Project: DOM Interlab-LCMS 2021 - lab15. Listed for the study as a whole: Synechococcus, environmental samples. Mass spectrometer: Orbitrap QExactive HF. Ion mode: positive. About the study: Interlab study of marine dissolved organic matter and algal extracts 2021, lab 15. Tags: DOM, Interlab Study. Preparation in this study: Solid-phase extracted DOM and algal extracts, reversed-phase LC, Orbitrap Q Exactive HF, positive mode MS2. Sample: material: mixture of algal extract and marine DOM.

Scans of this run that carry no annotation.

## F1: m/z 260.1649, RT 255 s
(96.0812, 1) (145.0761, 1) (200.0706, 1) (200.1068, 1) (204.0654, 1) (214.0855, 1) (214.1225, 1) (232.0964, 1) (232.1335, 1) (242.0812, 1) (242.1178, 1) (242.1537, 1) (260.1646, 100)

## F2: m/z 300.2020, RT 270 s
(57.0683, 44) (85.0709, 44) (185.0591, 44) (194.0823, 48) (194.1174, 52) (204.1019, 67) (208.0972, 72) (222.1126, 100) (226.1437, 94) (236.0926, 44) (240.0660, 51) (240.1237, 62) (240.1598, 99) (250.1083, 55) (268.1179, 62) (282.1705, 71)

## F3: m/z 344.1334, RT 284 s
(70.0659, 2) (98.0603, 1) (102.0555, 1) (124.0761, 1) (136.0759, 1) (151.0755, 1) (152.0707, 1) (162.0918, 1) (174.0920, 1) (182.0817, 1) (198.0909, 1) (200.0708, 1) (219.2734, 2) (220.0968, 1) (227.1060, 1) (232.1696, 1) (244.2135, 1) (252.1239, 1) (270.1132, 1) (270.1703, 1) (284.0911, 1) (298.1079, 1) (298.1449, 1) (299.1398, 1) (303.3298, 2) (308.1109, 1) (312.1044, 1) (312.1223, 1) (316.1211, 1) (326.0680, 1) (326.1057, 2) (326.1532, 2) (326.1772, 1) (326.1958, 2) (327.1346, 2) (344.1311, 100)

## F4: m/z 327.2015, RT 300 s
(55.9609, 26) (57.9487, 29) (88.0399, 36) (133.0861, 46) (199.8259, 31) (209.0952, 36) (219.8676, 27) (253.0865, 31) (265.1235, 30) (267.0999, 68) (281.0806, 68) (281.1177, 75) (291.1333, 34) (292.2609, 28) (295.1108, 26) (295.1289, 37) (295.9666, 26) (303.3423, 94) (309.1114, 35) (309.1457, 100)

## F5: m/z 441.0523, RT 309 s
(166.0500, 1) (168.0653, 1) (191.0813, 1) (208.0605, 1) (211.0714, 2) (213.0875, 1) (217.0946, 1) (222.1952, 1) (223.1080, 4) (226.0712, 3) (226.0953, 1) (227.1024, 1) (237.0872, 2) (237.1234, 1) (239.1024, 2) (240.0868, 1) (241.1186, 2) (253.1187, 3) (255.1334, 1) (257.1124, 1) (258.0975, 3) (265.1180, 2) (267.1337, 3) (268.1051, 1) (270.1207, 1) (271.0924, 3) (281.1134, 2) (283.1289, 40) (285.1445, 23) (297.1450, 2) (299.1238, 4) (303.3350, 2) (313.1391, 8) (314.1471, 2) (426.0284, 1) (441.0518, 100)

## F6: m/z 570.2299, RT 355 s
(164.0706, 3) (224.0917, 14) (255.0973, 2) (303.3430, 4) (314.1101, 2) (332.1205, 3) (347.1449, 100) (570.2281, 28)

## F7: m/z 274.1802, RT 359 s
(84.0813, 1) (186.0913, 1) (200.1068, 1) (214.0851, 1) (214.0953, 1) (214.1216, 1) (218.1173, 1) (228.0996, 1) (228.1112, 1) (228.1367, 1) (230.1538, 1) (232.0968, 1) (242.0795, 1) (246.0760, 1) (246.1113, 2) (246.1486, 1) (256.0947, 1) (256.1309, 1) (256.1690, 2) (274.1801, 100)

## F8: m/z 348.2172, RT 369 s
(154.0863, 1) (214.0852, 1) (218.1758, 1) (228.1001, 1) (242.0793, 1) (242.1166, 1) (244.0959, 1) (246.1119, 1) (256.0953, 1) (256.1304, 1) (260.0911, 1) (260.1276, 1) (270.0733, 1) (270.1117, 2) (270.1483, 1) (274.1054, 1) (274.1420, 1) (284.1269, 1) (288.0839, 1) (288.1220, 4) (288.1588, 1) (298.1064, 1) (302.1003, 1) (302.1382, 2) (303.3333, 1) (304.1534, 1) (316.0824, 1) (316.1168, 3) (316.1510, 1) (320.1125, 1) (320.1486, 1) (330.0963, 1) (330.1313, 2) (330.1672, 1) (330.2049, 1) (348.2155, 100)

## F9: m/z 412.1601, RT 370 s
(109.0651, 9) (140.0708, 9) (155.0163, 15) (162.0914, 10) (165.0551, 8) (203.1070, 8) (220.0970, 9) (242.0817, 8) (246.0757, 9) (260.0918, 11) (260.1281, 13) (274.1065, 8) (276.1234, 9) (288.1230, 14) (292.1180, 11) (294.1335, 8) (302.1026, 13) (303.3294, 22) (303.3506, 12) (316.1169, 8) (320.1125, 14) (330.1336, 12) (334.1283, 13) (338.1605, 17) (352.1401, 13) (362.1240, 12) (362.1594, 9) (366.1524, 10) (376.1391, 17) (376.1755, 14) (380.1334, 23) (380.1718, 18) (394.1491, 29) (394.1880, 12) (394.2219, 13) (412.1581, 100)

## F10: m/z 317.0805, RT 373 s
(157.1010, 31) (173.0963, 35) (183.0806, 38) (183.1170, 30) (185.0963, 28) (187.0753, 32) (197.0965, 41) (199.1118, 33) (200.0373, 29) (201.0911, 47) (211.0753, 38) (211.1116, 44) (213.0907, 36) (215.0708, 31) (215.1071, 48) (225.0913, 45) (227.1070, 30) (229.0860, 65) (229.1224, 51) (239.0701, 33) (239.1064, 38) (243.0651, 29) (243.1015, 86) (243.1377, 35) (253.0854, 29) (257.0805, 97) (257.1169, 83) (257.1295, 33) (271.0955, 93) (271.1319, 81) (285.0885, 100) (285.1257, 69) (289.1032, 45) (289.1201, 38) (299.0911, 44) (299.1277, 60)

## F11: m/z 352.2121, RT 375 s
(188.1071, 1) (206.1175, 1) (219.0832, 1) (232.0966, 1) (234.1125, 1) (238.1438, 2) (246.1119, 2) (248.1280, 1) (250.1075, 1) (256.0970, 1) (260.0913, 2) (260.1272, 1) (264.1230, 1) (274.1069, 2) (274.1434, 1) (278.1023, 2) (278.1390, 2) (288.0870, 1) (288.1231, 1) (288.1597, 1) (292.1180, 3) (292.1526, 2) (302.1026, 2) (302.1389, 1) (303.3456, 1) (306.1336, 2) (306.1700, 1) (316.1193, 1) (320.1129, 4) (320.1313, 1) (320.1500, 2) (334.0919, 1) (334.1281, 4) (334.1629, 3) (334.1984, 2) (352.2119, 100)

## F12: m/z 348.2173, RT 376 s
(176.1437, 1) (190.0864, 1) (216.1011, 1) (228.0644, 1) (228.1008, 1) (242.0797, 1) (242.1166, 1) (246.1115, 1) (256.0946, 1) (260.0908, 1) (260.1256, 1) (270.0746, 1) (270.1114, 1) (274.1056, 2) (274.1423, 1) (284.1099, 1) (284.1277, 1) (288.0851, 1) (288.1213, 3) (290.1749, 2) (298.1068, 1) (302.1013, 1) (302.1370, 2) (304.1531, 1) (316.0808, 1) (316.1168, 3) (316.1351, 2) (316.1542, 1) (316.1893, 1) (320.1133, 1) (320.1479, 1) (330.0961, 1) (330.1323, 3) (330.1690, 2) (330.2059, 2) (348.2149, 100)

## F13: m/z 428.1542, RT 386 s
(70.0659, 30) (83.0499, 31) (97.0654, 37) (111.0443, 35) (148.0761, 38) (162.0909, 32) (178.0866, 30) (182.0807, 30) (203.0706, 30) (205.0862, 36) (206.0816, 29) (218.0806, 34) (231.1015, 38) (234.1118, 31) (244.0973, 36) (245.1176, 32) (303.3425, 100) (304.1190, 39) (318.0982, 29) (332.1133, 40) (336.1075, 34) (340.1183, 36) (346.0922, 37) (350.1233, 43) (354.1166, 31) (354.1428, 35) (367.1657, 34) (368.1719, 35) (378.1190, 36) (382.1756, 30) (396.1265, 93) (396.1566, 52) (400.1851, 42) (410.1405, 51) (410.1747, 79) (411.1278, 35)

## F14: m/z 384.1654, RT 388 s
(95.0496, 32) (105.0704, 32) (113.0598, 29) (124.0761, 33) (173.0964, 36) (178.0866, 31) (208.0970, 32) (208.1195, 31) (246.1130, 30) (260.1283, 32) (264.1231, 39) (274.1070, 40) (278.1386, 38) (288.0863, 31) (288.1227, 36) (292.0800, 36) (292.1182, 71) (302.1028, 31) (303.3382, 43) (306.0969, 34) (306.1338, 56) (310.1651, 37) (320.1498, 40) (324.1257, 40) (324.1433, 48) (334.0914, 48) (334.1278, 58) (338.1236, 35) (349.1280, 31) (352.1016, 66) (352.1409, 77) (356.1488, 33) (366.1167, 65) (366.1543, 100) (366.1915, 41) (366.2279, 36)

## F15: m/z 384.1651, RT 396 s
(136.0760, 9) (151.0757, 10) (157.0495, 12) (178.1227, 10) (185.0983, 14) (189.0912, 12) (232.0966, 12) (246.1123, 11) (264.1235, 10) (274.1073, 15) (288.1231, 13) (292.0815, 10) (292.1180, 13) (302.1024, 11) (303.3332, 11) (306.0974, 13) (306.1335, 17) (310.1278, 11) (320.1124, 13) (324.1062, 14) (324.1247, 10) (324.1454, 11) (324.1819, 12) (334.0924, 10) (334.1284, 19) (348.1444, 13) (348.1808, 11) (352.1018, 18) (352.1404, 32) (356.1150, 9) (356.1522, 17) (366.1146, 18) (366.1543, 26) (366.1910, 15) (366.2279, 19) (384.1603, 100)

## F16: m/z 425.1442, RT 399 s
(167.0706, 14) (173.0963, 16) (175.0755, 16) (179.0704, 13) (189.0915, 16) (191.0702, 17) (201.0911, 21) (215.1071, 16) (225.0905, 16) (227.1068, 15) (229.0863, 14) (233.0958, 15) (243.1015, 16) (255.1024, 18) (277.0869, 17) (277.1055, 13) (291.1020, 17) (291.1378, 14) (293.1164, 16) (303.1027, 15) (303.3404, 20) (305.1171, 20) (319.0967, 15) (333.1107, 24) (347.1617, 20) (351.1230, 19) (365.1380, 17) (365.1732, 17) (375.1253, 13) (379.1541, 19) (393.1313, 28) (393.1669, 34) (407.1455, 28) (407.1848, 20) (407.2218, 18) (425.1404, 100)

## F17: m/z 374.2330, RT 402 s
(156.1022, 1) (174.1126, 1) (184.1332, 1) (216.1594, 2) (268.0971, 1) (284.1855, 1) (303.3428, 1) (314.1010, 1) (314.1400, 1) (328.1216, 1) (328.1573, 1) (342.0975, 1) (342.1348, 1) (346.1658, 1) (356.1148, 1) (356.1523, 1) (356.1871, 1) (356.2430, 1) (374.2327, 100)

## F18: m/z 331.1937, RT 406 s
(81.0705, 6) (93.0704, 5) (95.0860, 6) (107.0860, 5) (121.0650, 4) (121.1015, 3) (123.1171, 5) (135.0805, 5) (163.0753, 4) (173.1325, 10) (197.0961, 5) (211.0756, 3) (211.1117, 4) (213.0910, 3) (215.1070, 5) (225.0911, 5) (225.1273, 4) (227.1062, 4) (229.0859, 4) (229.1223, 4) (239.1066, 4) (243.1014, 7) (253.0847, 4) (253.1213, 4) (257.0796, 4) (257.1159, 6) (267.1014, 3) (271.0959, 8) (271.1082, 6) (271.1309, 5) (285.1113, 8) (285.1475, 6) (299.1025, 4) (313.1070, 4) (313.1437, 4) (331.1938, 100)

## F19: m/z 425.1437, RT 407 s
(159.0806, 29) (173.0964, 42) (175.1117, 29) (215.1066, 36) (227.1074, 44) (231.1021, 37) (241.1208, 30) (249.0904, 30) (249.1264, 32) (263.1058, 37) (291.1379, 38) (293.1169, 29) (303.3379, 65) (305.1157, 64) (307.1319, 34) (319.0980, 32) (323.1278, 43) (333.1117, 35) (333.1475, 37) (337.1075, 33) (347.0910, 33) (349.1427, 31) (351.1233, 49) (351.1586, 42) (361.1263, 31) (365.1384, 74) (365.1724, 32) (375.1573, 29) (379.1163, 48) (379.1564, 37) (379.1889, 32) (393.1311, 59) (393.1660, 93) (407.1482, 100) (407.1847, 46) (407.2198, 39)

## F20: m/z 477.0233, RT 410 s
(97.0111, 31) (125.0058, 2) (150.0676, 21) (169.0319, 7) (215.1066, 2) (276.9721, 100) (303.3336, 4) (445.1609, 4) (445.1980, 3) (459.1342, 3) (459.1721, 3) (477.0228, 52)

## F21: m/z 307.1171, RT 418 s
(159.0805, 5) (173.0963, 5) (187.0754, 7) (187.1117, 5) (201.0910, 8) (205.0862, 5) (215.0706, 4) (215.1069, 5) (219.1017, 7) (229.0860, 5) (229.1222, 3) (233.0807, 5) (233.0943, 4) (233.1175, 4) (243.1016, 3) (247.0601, 4) (247.0965, 13) (247.1099, 7) (247.1330, 4) (247.1461, 4) (251.1054, 3) (261.0757, 3) (261.0915, 4) (261.1121, 8) (261.1272, 5) (261.1486, 4) (265.1214, 3) (275.0909, 3) (275.1049, 5) (275.1394, 5) (279.1019, 6) (279.1374, 6) (289.1064, 6) (289.1206, 6) (289.1431, 3) (307.1161, 100)

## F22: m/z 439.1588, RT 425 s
(107.0492, 11) (137.0596, 8) (151.0750, 9) (167.0706, 9) (171.0805, 8) (173.0963, 13) (187.0760, 8) (199.0753, 10) (203.0704, 16) (211.1119, 9) (215.0703, 9) (233.1321, 10) (255.1019, 12) (259.0966, 9) (263.1061, 10) (269.1165, 8) (277.1223, 9) (293.0811, 10) (293.1174, 12) (303.3298, 17) (303.3475, 12) (307.1321, 8) (333.1117, 19) (335.1270, 11) (365.1383, 18) (379.1173, 12) (379.1528, 11) (389.1389, 8) (393.1329, 13) (393.1696, 10) (407.1442, 31) (407.1824, 24) (411.1439, 9) (421.1634, 10) (421.1964, 15) (439.1566, 100)

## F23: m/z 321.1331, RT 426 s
(159.0804, 6) (173.0962, 8) (175.0753, 5) (187.0754, 6) (187.1117, 5) (189.0912, 5) (201.0912, 9) (205.0855, 5) (215.0705, 6) (215.1069, 9) (217.0865, 5) (219.1017, 5) (229.0861, 7) (229.1226, 6) (233.0808, 5) (233.1169, 6) (243.0653, 4) (243.1015, 8) (247.0962, 6) (247.1094, 8) (257.1171, 6) (261.0754, 8) (261.0904, 7) (261.1118, 12) (261.1254, 11) (275.0908, 6) (275.1065, 6) (275.1275, 8) (279.1348, 12) (289.1209, 9) (289.1554, 7) (293.1181, 8) (293.1539, 4) (303.1224, 9) (303.1367, 5) (321.1319, 100)

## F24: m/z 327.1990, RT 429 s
(141.0369, 27) (195.1170, 24) (197.0963, 29) (207.1171, 25) (209.0965, 25) (211.0749, 22) (211.1118, 45) (221.0959, 27) (221.1325, 22) (223.1116, 26) (225.0912, 42) (225.1273, 27) (227.1064, 23) (239.0704, 23) (239.1068, 68) (239.1430, 23) (249.0900, 31) (253.0858, 50) (253.1221, 66) (255.1379, 25) (267.0648, 27) (267.1014, 100) (267.1374, 73) (271.0963, 22) (281.0809, 32) (281.1170, 78) (281.1533, 48) (285.1108, 22) (295.0968, 32) (295.1318, 26) (299.0896, 29) (299.1266, 45) (299.1652, 24) (309.1125, 47) (309.1482, 42) (309.1877, 40)

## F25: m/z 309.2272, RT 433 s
(159.0803, 17) (175.0759, 22) (189.0915, 23) (203.0709, 19) (203.1067, 24) (205.1340, 20) (206.1182, 19) (207.1169, 20) (211.1115, 18) (221.0967, 30) (221.1326, 25) (225.0909, 17) (231.1017, 25) (235.0761, 18) (235.1080, 100) (235.1476, 19) (239.1066, 19) (249.0761, 22) (249.0915, 63) (249.1120, 26) (249.1266, 69) (253.1225, 24) (263.0918, 20) (263.1075, 46) (263.1281, 21) (263.1440, 46) (267.1010, 25) (267.1381, 22) (277.0859, 21) (277.1207, 35) (281.0797, 24) (281.1168, 58) (281.1531, 35) (291.1023, 29) (291.1229, 18) (291.1393, 27)

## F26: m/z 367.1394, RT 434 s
(175.0755, 11) (177.0910, 11) (185.0965, 10) (191.0703, 12) (201.0912, 10) (215.1070, 10) (219.1017, 12) (223.1122, 12) (229.0860, 12) (237.0912, 11) (239.1069, 10) (243.1016, 12) (247.0965, 11) (247.1116, 11) (251.1071, 14) (261.1118, 12) (261.1274, 11) (271.0970, 10) (275.1061, 16) (279.1028, 17) (279.1367, 20) (289.1068, 11) (293.1179, 23) (293.1534, 16) (303.1005, 10) (307.0992, 21) (307.1335, 32) (321.1127, 22) (321.1508, 20) (335.1287, 30) (335.1626, 14) (339.1231, 14) (339.1605, 20) (349.1472, 19) (349.1792, 14) (367.1365, 100)

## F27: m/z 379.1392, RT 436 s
(159.0809, 6) (173.0965, 7) (175.0755, 5) (185.0964, 6) (187.1122, 5) (189.0912, 7) (199.0751, 8) (201.0912, 6) (203.1072, 5) (213.0914, 7) (227.0704, 5) (227.1069, 7) (231.1013, 9) (241.0858, 8) (243.1018, 5) (245.0813, 6) (255.1018, 6) (257.1176, 5) (259.0969, 9) (273.1121, 8) (287.0913, 5) (287.1265, 8) (291.1371, 5) (301.1045, 9) (305.1175, 7) (305.1532, 5) (319.1167, 7) (319.1321, 12) (333.1295, 10) (333.1505, 5) (347.1288, 13) (347.1616, 6) (351.1229, 5) (361.1278, 9) (361.1647, 5) (379.1339, 100)

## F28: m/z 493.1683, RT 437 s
(99.0444, 4) (107.0496, 5) (111.9447, 4) (120.0812, 6) (141.0554, 5) (149.0599, 5) (163.0757, 7) (167.9647, 4) (185.0958, 6) (213.0913, 5) (217.0862, 6) (241.0864, 7) (245.1174, 6) (255.1023, 7) (269.0792, 5) (269.1171, 5) (275.1432, 4) (281.1179, 5) (295.0962, 7) (303.3433, 8) (313.1072, 5) (313.1428, 5) (323.0920, 7) (343.1168, 5) (343.1545, 8) (369.1343, 7) (415.0999, 5) (415.1395, 4) (433.1591, 9) (447.1280, 4) (447.1693, 4) (461.1525, 14) (461.1929, 10) (475.1649, 9) (475.2115, 7) (493.1702, 100)

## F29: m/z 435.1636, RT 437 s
(109.0652, 5) (159.0809, 4) (175.0759, 5) (179.0704, 5) (199.0756, 4) (215.1071, 5) (227.1067, 5) (229.0870, 4) (237.0913, 4) (239.1068, 5) (255.1021, 6) (259.0967, 5) (267.1020, 5) (269.1172, 6) (283.0963, 5) (297.0762, 5) (297.1125, 8) (301.1076, 7) (303.3470, 5) (311.0901, 5) (315.0867, 5) (315.1232, 4) (325.1427, 5) (329.1029, 4) (357.1342, 8) (371.1497, 5) (373.1641, 6) (375.1456, 4) (375.1567, 4) (385.1290, 6) (389.1600, 4) (403.1477, 12) (403.1836, 4) (417.1192, 5) (417.1574, 9) (435.1667, 100)

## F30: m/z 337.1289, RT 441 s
(159.0805, 8) (161.0962, 7) (175.0753, 8) (187.1118, 7) (189.0915, 9) (203.0706, 8) (203.1066, 7) (215.1069, 7) (217.0861, 10) (231.1018, 16) (231.1378, 7) (235.1116, 7) (245.0809, 9) (245.1173, 8) (249.0912, 12) (249.1274, 10) (259.0964, 11) (263.0911, 7) (263.1064, 16) (277.0864, 14) (277.1069, 15) (277.1226, 20) (277.1580, 7) (281.1171, 8) (291.1017, 11) (291.1224, 12) (291.1399, 11) (295.0964, 7) (295.1331, 8) (305.1164, 10) (305.1509, 15) (309.1120, 16) (309.1487, 14) (319.1174, 10) (319.1329, 9) (337.1267, 100)
